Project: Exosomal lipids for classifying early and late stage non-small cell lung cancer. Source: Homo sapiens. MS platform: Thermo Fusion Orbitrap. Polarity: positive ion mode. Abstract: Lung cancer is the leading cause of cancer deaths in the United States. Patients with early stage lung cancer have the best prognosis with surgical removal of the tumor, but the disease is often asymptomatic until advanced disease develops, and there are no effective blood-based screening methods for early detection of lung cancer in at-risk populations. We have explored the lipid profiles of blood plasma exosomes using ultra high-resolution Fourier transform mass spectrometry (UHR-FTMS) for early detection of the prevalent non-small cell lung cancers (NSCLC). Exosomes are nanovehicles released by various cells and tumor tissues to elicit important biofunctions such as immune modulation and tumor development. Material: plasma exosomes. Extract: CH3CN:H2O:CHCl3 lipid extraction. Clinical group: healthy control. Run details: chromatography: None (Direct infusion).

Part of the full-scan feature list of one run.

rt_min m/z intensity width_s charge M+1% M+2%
5.29 634.453 4.2e6 22 1 36 6
5.29 590.426 3.6e6 22 1 33 4
5.29 766.531 3.1e6 22 1 41 7
5.29 546.400 2.4e6 22 1 29 4
5.29 502.374 1.5e6 22 1 24 -
5.29 810.557 1.4e6 22 1 45 7
5.29 353.136 1.3e6 27 1 20 -
5.29 458.348 8.1e5 22 1 27 -
5.29 327.201 7.6e5 27 - - -
5.29 436.309 6.2e5 22 2 38 -
5.29 458.322 6.0e5 22 2 48 -
5.29 854.584 5.9e5 22 1 46 -
5.29 480.335 5.2e5 22 2 47 -
5.29 402.228 4.7e5 22 - - -
5.29 665.272 4.4e5 22 1 41 -
5.29 594.161 4.3e5 22 1 32 -
5.29 414.296 3.8e5 27 2 43 -
5.29 332.331 3.3e5 22 - - -
5.29 371.146 3.2e5 27 1 21 -
5.29 692.494 3.1e5 27 1 40 -
5.29 736.521 3.0e5 27 1 33 -
5.29 502.348 2.9e5 22 2 38 -
5.29 386.186 2.8e5 22 - - -
5.29 898.610 2.8e5 22 1 43 -
5.29 384.217 2.6e5 22 - - -
5.29 683.283 2.5e5 27 1 41 -
5.29 304.300 2.5e5 22 - - -
5.29 604.442 2.5e5 22 - - -
5.29 282.191 2.2e5 22 - - -
5.29 345.231 2.2e5 43 - - -
5.29 524.361 2.0e5 22 2 51 -
5.29 355.105 2.0e5 22 - - -
5.29 876.801 1.9e5 65 - - -
5.29 414.321 1.8e5 22 - - -
5.29 780.547 1.8e5 22 - - -
5.29 343.296 1.7e5 22 - - -
5.29 682.547 1.7e5 22 - - -
5.29 660.317 1.7e5 22 - - -
5.29 388.183 1.6e5 22 - - -
5.29 376.319 1.6e5 27 - - -
